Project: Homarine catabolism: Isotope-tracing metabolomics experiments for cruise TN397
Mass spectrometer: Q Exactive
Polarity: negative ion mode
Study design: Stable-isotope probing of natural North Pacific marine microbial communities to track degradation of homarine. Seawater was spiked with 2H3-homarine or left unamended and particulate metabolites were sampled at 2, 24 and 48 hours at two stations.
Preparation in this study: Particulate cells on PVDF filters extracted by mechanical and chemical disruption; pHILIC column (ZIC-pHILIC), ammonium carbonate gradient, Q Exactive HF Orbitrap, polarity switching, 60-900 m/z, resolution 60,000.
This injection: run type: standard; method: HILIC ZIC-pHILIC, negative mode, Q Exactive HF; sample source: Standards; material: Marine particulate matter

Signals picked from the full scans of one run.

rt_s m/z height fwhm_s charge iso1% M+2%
383 61.0174 7.8e5 11 - - -
385 107.0352 2.5e6 8 1 5 -
386 83.0239 3.4e6 7 - - -
386 66.0085 9.9e5 9 - - -
386 122.0349 6.0e5 7 - - -
387 103.0389 1.3e8 26 1 4 1
387 128.0343 6.1e6 30 1 6 -
387 85.0284 4.7e6 27 1 6 -
387 76.9689 8.6e5 88 - - -
389 61.9871 4.9e6 9 - - -
390 135.9442 3.2e6 105 - - -
390 61.0165 8.4e5 11 - - -
390 61.0007 7.2e5 8 - - -
391 148.0429 1.3e6 14 - - -
397 61.9871 4.4e6 32 - - -
398 146.0450 1.1e6 40 - - -
398 76.9689 8.3e5 16 - - -
402 61.0165 5.6e5 5 - - -
403 66.0085 1.0e6 8 - - -
405 107.0352 4.9e6 5 1 5 -
405 83.0239 3.9e6 8 1 3 -
405 109.0397 2.6e6 7 1 5 -
405 82.0399 2.4e6 8 - - -
405 91.0290 1.9e6 8 - - -
405 146.0715 1.6e6 5 - - -
405 121.0510 1.3e6 5 - - -
405 145.0511 1.0e6 5 - - -
405 190.0617 9.4e5 5 - - -
405 124.0506 7.3e5 8 - - -
405 133.0510 7.2e5 5 - - -
405 136.0507 7.1e5 7 - - -
405 131.0355 6.8e5 5 - - -
405 122.0350 6.4e5 7 - - -
405 111.0553 5.3e5 8 - - -
405 148.0508 5.2e5 8 - - -
405 134.0351 5.1e5 5 - - -
407 61.0173 5.8e5 8 - - -
410 80.9157 6.2e6 10 - - -
410 78.9177 5.1e6 10 - - -
410 61.0166 7.9e5 9 - - -
413 76.9689 7.9e5 21 - - -
417 80.9640 8.6e5 18 - - -
417 190.0617 5.3e5 8 - - -
419 130.0864 2.8e6 15 - - -
420 91.0290 1.4e6 12 - - -
421 89.0233 1.7e6 14 - - -
429 61.0165 8.8e5 4 - - -
433 91.0290 1.4e6 11 - - -
433 82.0399 1.1e6 20 - - -
433 146.0715 1.0e6 4 - - -
433 121.0509 9.4e5 7 - - -
443 61.9871 3.9e6 56 - - -
445 146.0715 8.6e5 5 - - -
445 190.0617 7.0e5 5 - - -
445 131.0354 5.7e5 6 - - -
446 107.0352 2.8e6 6 1 4 -
446 109.0397 1.9e6 12 - - -
446 91.0290 1.4e6 22 - - -
446 82.0399 1.3e6 6 - - -
448 137.0347 7.1e6 15 1 6 1
448 93.0447 4.4e6 15 1 5 -
451 182.0487 2.2e6 13 1 6 5
451 122.9747 1.4e6 13 - - -
451 95.9511 1.2e6 13 - - -
451 244.0497 8.5e5 14 - - -
451 96.9590 7.2e5 14 - - -
462 61.0166 5.9e5 7 - - -
468 146.0814 1.7e6 12 1 7 -
470 80.9640 9.2e5 20 - - -
472 91.0290 9.5e5 14 - - -
475 267.0737 4.1e6 15 - - -
476 82.0399 8.0e5 24 - - -
479 96.9687 8.0e5 36 - - -
481 76.9689 8.7e5 64 - - -
481 96.9686 8.4e5 5 - - -
482 116.0706 1.6e6 12 1 5 -
487 61.0174 5.5e5 10 - - -
489 61.0166 8.1e5 7 - - -
490 95.9790 7.7e5 192 - - -
492 91.0290 8.5e5 14 - - -
494 61.9871 2.9e6 17 - - -
496 166.0536 2.6e6 611 - - -
500 102.0549 5.7e5 7 - - -
502 80.9640 7.3e5 14 - - -
506 180.0660 2.0e6 13 1 10 -
508 91.0290 9.3e5 16 - - -
512 61.9871 3.0e6 22 - - -
512 164.0380 1.8e6 13 1 7 5
512 95.9790 8.7e5 28 - - -
514 107.0352 1.6e6 14 1 4 -
514 76.9688 1.0e6 46 - - -
514 121.0509 5.4e5 13 - - -
515 91.0290 1.1e6 10 1 6 -
515 146.0715 5.0e5 4 - - -
521 172.9573 1.1e6 71 - - -
522 61.0166 8.8e5 9 - - -
525 61.9871 2.8e6 13 - - -
528 91.0290 9.5e5 6 - - -
532 80.9640 1.0e6 12 - - -
533 109.0395 1.5e6 40 - - -
533 95.9790 8.4e5 21 - - -
534 219.0872 1.4e6 15 1 12 -
535 61.0166 8.4e5 5 - - -
540 187.1083 4.8e6 14 1 9 -
542 76.9689 9.7e5 14 - - -
542 96.9687 5.9e5 13 - - -
549 128.0707 1.3e6 10 1 8 -
549 71.0127 1.3e6 12 - - -
549 76.9688 1.0e6 35 - - -
551 83.0239 1.4e6 25 1 3 -
554 383.1146 1.7e6 15 1 16 5
558 61.0007 5.8e5 46 - - -
562 203.0557 3.5e6 8 1 9 1
563 103.0389 1.6e7 10 1 4 1
563 117.0183 7.8e6 8 1 4 -
563 85.0283 3.2e6 8 1 5 -
563 73.0283 1.1e6 14 - - -
563 61.0166 1.0e6 5 - - -
563 80.9640 8.0e5 5 - - -
565 61.0175 5.7e5 6 - - -
566 95.9790 8.8e5 63 - - -
568 114.0550 9.6e5 6 1 6 -
568 61.9871 2.8e6 12 - - -
570 160.0607 7.9e6 9 1 6 -
570 80.9640 9.4e5 10 - - -
570 118.0499 7.1e5 13 - - -
570 116.0706 6.3e5 9 1 5 -
571 142.0500 1.2e6 8 1 9 -
576 80.9640 8.0e5 6 - - -
579 96.9763 6.2e5 368 - - -
580 61.9871 2.7e6 51 - - -
580 132.0558 1.2e6 5 1 9 -
580 146.0715 7.1e5 3 - - -
580 145.0511 6.6e5 5 - - -
580 120.0557 6.3e5 12 - - -
580 131.0354 5.6e5 4 - - -
581 107.0352 2.8e6 4 1 5 -
581 83.0239 1.9e6 23 1 3 -
581 109.0397 1.7e6 22 1 6 -
581 91.0290 1.2e6 21 1 7 -
581 82.0399 1.0e6 5 - - -
581 121.0510 8.5e5 4 - - -
581 61.0174 6.0e5 11 - - -
582 61.0165 1.1e6 5 - - -
588 76.9688 1.0e6 70 - - -
591 91.0290 1.1e6 6 - - -
598 94.9795 1.6e7 502 - - -
598 91.0290 1.0e6 19 1 8 -
602 117.0182 8.5e5 14 1 8 -
603 118.0499 2.1e6 11 1 5 -
603 187.0607 2.0e6 12 1 8 -
603 218.0668 7.4e5 10 - - -
603 288.1204 2.6e6 18 1 13 -
606 154.0614 1.9e6 23 - - -
609 80.9640 9.7e5 32 - - -
609 95.9790 8.9e5 18 - - -
612 61.0166 7.6e5 7 - - -
614 109.0396 1.3e6 26 - - -
614 96.9687 6.9e5 26 - - -
618 131.0452 1.1e6 7 - - -
618 61.0174 5.2e5 6 - - -
620 157.0359 7.4e5 12 - - -
624 173.0449 3.1e6 10 1 8 -
624 93.0334 6.9e5 15 1 11 -
624 96.9687 6.3e5 6 - - -
626 145.0610 1.5e6 11 1 5 -
631 95.9790 8.1e5 11 - - -
632 131.0453 5.7e5 15 - - -
634 107.0355 8.7e5 6 - - -
636 109.0396 1.2e6 56 - - -
639 95.9790 8.6e5 36 - - -
642 353.0598 7.9e5 34 - - -
642 116.9275 5.4e5 161 - - -
655 83.0239 1.5e6 34 - - -
656 80.9640 9.1e5 47 - - -
656 130.0500 1.1e6 13 1 6 -
658 94.9892 8.2e5 30 - - -
664 61.0166 9.2e5 6 - - -
667 107.0352 1.2e6 19 - - -
670 96.9687 7.3e5 44 - - -
670 104.0342 5.3e5 17 - - -
671 91.0290 8.3e5 37 - - -
671 80.9640 6.7e5 5 - - -
674 172.9573 2.5e6 114 - - -
678 61.9871 2.6e6 120 - - -
680 61.0166 8.8e5 9 - - -
681 306.0768 5.2e5 24 - - -
682 61.0174 6.9e5 7 - - -
684 146.0450 2.3e6 20 1 5 -
688 96.9686 1.0e6 50 - - -
688 95.9790 8.1e5 35 - - -
692 318.0961 7.3e5 11 1 12 -
693 171.0057 6.0e5 12 - - -
695 88.0393 8.2e5 6 - - -
695 130.0612 5.1e5 10 - - -
698 61.0174 5.1e5 7 - - -
700 90.9702 5.3e5 70 - - -
705 61.0166 7.1e5 6 - - -
706 107.0352 3.3e6 4 1 6 -
706 109.0396 1.7e6 20 - - -
706 132.0557 1.3e6 4 - - -
706 121.0509 1.0e6 4 - - -
706 91.0290 9.9e5 18 - - -
706 145.0511 7.9e5 4 - - -
706 120.0557 6.1e5 17 - - -
706 136.0507 5.4e5 8 - - -
706 131.0354 5.3e5 4 - - -
706 148.0507 5.3e5 5 - - -
708 154.9466 6.7e5 116 - - -
710 109.0396 9.2e5 13 - - -
715 132.0293 9.7e5 16 1 5 -
715 95.9790 7.5e5 37 - - -
717 90.9702 6.1e5 20 - - -
720 74.9926 7.4e5 55 - - -
721 61.0165 7.1e5 7 - - -
723 174.0878 5.8e5 18 1 11 -
724 131.0816 7.8e5 18 - - -
728 341.1092 2.1e6 12 1 16 3
729 96.9686 9.0e5 10 - - -
731 80.9640 1.2e6 50 - - -
734 90.9702 6.7e5 18 - - -
738 166.0285 3.5e6 10 1 3 4
742 61.0174 6.3e5 8 - - -
743 90.9702 7.5e5 7 - - -
745 62.9961 6.2e6 1198 - - -
745 61.0008 7.0e5 33 - - -
745 95.9790 6.4e5 47 - - -
746 117.0182 6.1e7 12 1 4 1
746 73.0283 4.3e6 12 1 3 -
746 145.0134 2.0e6 13 1 6 -
746 99.0076 1.4e6 20 - - -
748 61.0167 1.1e6 9 - - -
750 109.0396 1.2e6 14 - - -
752 90.9702 7.8e5 8 - - -
756 74.9926 1.3e6 41 - - -
762 61.9871 2.0e6 6 - - -
763 80.9640 9.4e5 28 - - -
764 83.0239 1.2e6 10 - - -
765 134.0462 6.3e5 10 1 8 -
771 61.9871 2.0e6 17 - - -
776 96.9687 7.2e5 43 - - -
780 109.0396 1.2e6 29 - - -
780 91.0290 8.1e5 19 1 9 -
781 115.0026 6.6e5 6 1 5 -
784 61.9871 2.1e6 14 - - -
784 107.0352 1.9e6 8 - - -
784 115.0026 7.0e5 17 1 5 -
784 121.0509 5.5e5 4 - - -
787 61.0165 7.8e5 7 - - -
796 80.9640 8.3e5 42 - - -
797 133.0133 4.3e6 17 1 4 -
798 83.0239 1.3e6 34 - - -
798 109.0396 1.1e6 25 - - -
799 132.0558 8.2e5 9 - - -
799 91.0290 8.1e5 10 - - -
800 61.9871 1.8e6 6 - - -
806 305.0881 9.5e5 10 1 15 -
812 91.0290 7.6e5 19 - - -
812 61.0166 7.5e5 15 - - -
815 109.0396 9.2e5 5 - - -
819 61.9871 1.5e6 5 - - -
820 61.0166 7.7e5 5 - - -
824 61.9871 1.7e6 23 - - -
826 96.9687 6.5e5 22 - - -
828 61.0172 7.3e5 5 - - -
831 109.0396 1.1e6 23 - - -
831 91.0290 7.4e5 7 - - -
834 107.0352 1.0e6 8 - - -
835 61.0167 8.7e5 6 - - -
839 96.9686 5.8e5 4 - - -
842 107.0352 1.0e6 10 - - -
842 80.9640 1.0e6 63 - - -
842 91.0290 8.4e5 16 - - -
849 61.9871 1.7e6 4 - - -
849 61.0165 6.1e5 13 - - -
852 91.0290 8.7e5 5 - - -
859 61.9871 1.6e6 13 - - -
868 61.0166 8.3e5 12 - - -
869 61.9871 1.7e6 48 - - -
870 91.0290 1.1e6 22 - - -
875 61.0175 5.7e5 15 - - -
876 82.0287 5.5e5 31 - - -
879 90.9702 1.3e6 137 - - -
881 96.9590 5.4e6 30 - - -
883 81.0447 5.2e5 39 - - -
886 91.0290 1.3e6 10 - - -
886 122.0349 5.4e5 28 - - -
889 61.0165 7.2e5 5 - - -
891 76.9868 5.4e5 6 - - -
892 81.0446 6.2e5 20 - - -
892 82.0287 6.2e5 40 - - -
893 106.0400 8.9e6 84 1 5 -
893 107.0352 2.7e6 84 - - -
893 109.0396 2.3e6 58 1 6 -
893 91.0290 1.7e6 29 - - -
893 132.0557 1.5e6 80 1 7 2
893 92.0243 1.1e6 41 - - -
893 105.0447 7.2e5 37 - - -
893 120.0557 7.0e5 84 - - -
893 122.0349 6.3e5 36 - - -
893 130.0401 5.5e5 30 - - -
911 90.9702 1.4e6 20 - - -
914 80.9640 7.7e5 33 - - -
914 61.0007 5.5e5 44 - - -
916 61.0166 7.0e5 13 - - -
917 92.0243 1.0e6 15 - - -
919 173.0085 4.8e6 13 1 8 1
919 61.9871 1.5e6 6 - - -
919 85.0283 1.0e6 7 1 6 -
919 111.0077 5.5e5 12 - - -
919 61.0174 5.5e5 14 - - -
920 129.0183 1.6e6 11 1 6 -
924 80.9640 9.3e5 14 - - -
927 92.0243 7.7e5 6 - - -
928 61.9871 1.4e6 10 - - -
930 92.0242 1.0e6 8 - - -
930 82.0399 8.4e5 78 - - -
930 76.9868 8.0e5 6 - - -
930 82.0287 7.9e5 58 - - -
930 81.0446 7.7e5 36 - - -
933 80.9640 8.3e5 8 - - -
934 191.0192 5.4e5 14 1 10 -
937 109.0396 2.4e6 79 1 5 -
937 91.0290 1.6e6 39 - - -
937 148.0508 6.8e5 63 - - -
937 105.0447 6.3e5 34 - - -
937 90.0086 5.1e5 8 - - -
941 61.9871 1.6e6 6 - - -
941 90.9702 1.5e6 33 - - -
941 92.0243 1.0e6 19 - - -
941 145.0511 9.1e5 63 - - -
941 136.0507 7.1e5 63 1 9 -
941 122.0349 6.9e5 19 1 5 -
941 121.0509 6.7e5 17 - - -
941 131.0354 6.4e5 63 - - -
941 66.0085 5.9e5 30 - - -
941 134.0350 5.2e5 80 - - -
950 61.0165 8.5e5 7 - - -
956 105.0447 5.0e5 34 - - -
958 80.9640 6.6e5 7 - - -
969 61.9871 1.3e6 10 - - -
971 91.0290 1.4e6 37 - - -
973 61.0166 8.9e5 7 - - -
978 80.9640 7.9e5 14 - - -
979 82.0286 6.8e5 9 - - -
979 82.0399 6.0e5 38 - - -
979 81.0446 5.9e5 132 - - -
982 61.9871 1.5e6 7 - - -
990 80.9640 9.3e5 21 - - -
994 61.9871 1.4e6 8 - - -
1000 116.9275 9.9e5 81 - - -
1005 61.0166 1.2e6 11 - - -
1007 61.9871 1.3e6 12 - - -
1009 91.0290 1.2e6 25 - - -
1011 61.9871 1.2e6 5 - - -
1011 80.9640 7.1e5 9 - - -
1015 61.9871 1.3e6 8 - - -
1018 80.9640 7.1e5 8 - - -
1020 132.0557 8.7e5 19 - - -
1020 61.0166 7.5e5 9 - - -
1020 92.0242 7.1e5 13 - - -
1022 96.9686 5.7e5 42 - - -
1029 82.0399 6.4e5 97 - - -
1030 80.9640 1.1e6 22 - - -
1030 92.0242 6.9e5 6 - - -
1035 61.9871 1.4e6 8 - - -
1038 91.0290 1.4e6 21 - - -
1038 92.0243 9.9e5 23 - - -
1038 76.9868 6.9e5 4 - - -
1038 122.0349 5.5e5 27 - - -
1040 61.9871 1.4e6 7 - - -
1042 120.0556 5.4e5 54 - - -
1049 61.9871 1.4e6 11 - - -
1049 96.9686 5.8e5 14 - - -
1050 109.0396 1.6e6 27 - - -
1051 91.0290 1.1e6 6 - - -
1051 132.0557 9.1e5 30 - - -
1055 91.0290 1.2e6 10 - - -
1058 96.9686 5.6e5 22 - - -
1065 91.0290 1.0e6 5 - - -
1068 61.9871 1.3e6 12 - - -
1070 61.0166 9.0e5 11 - - -
1070 132.0557 7.6e5 14 - - -
1075 82.0287 6.4e5 104 - - -
1076 61.9871 1.2e6 7 - - -
1084 61.9871 1.6e6 22 - - -
1087 80.9640 7.4e5 31 - - -
1096 61.0166 7.3e5 6 - - -
1096 96.9686 5.5e5 45 - - -
1098 132.0557 9.1e5 36 - - -
1114 61.9871 1.2e6 19 - - -
1114 61.0165 8.3e5 7 - - -
1114 61.0173 6.2e5 5 - - -
1117 82.0287 5.6e5 57 - - -
1119 92.0243 7.6e5 40 1 4 -
1119 82.0399 5.6e5 59 - - -
1120 238.8916 1.3e6 12 - - -
1120 91.0290 1.2e6 59 - - -
1120 132.0557 8.2e5 78 - - -
1121 118.9411 7.0e5 11 - - -
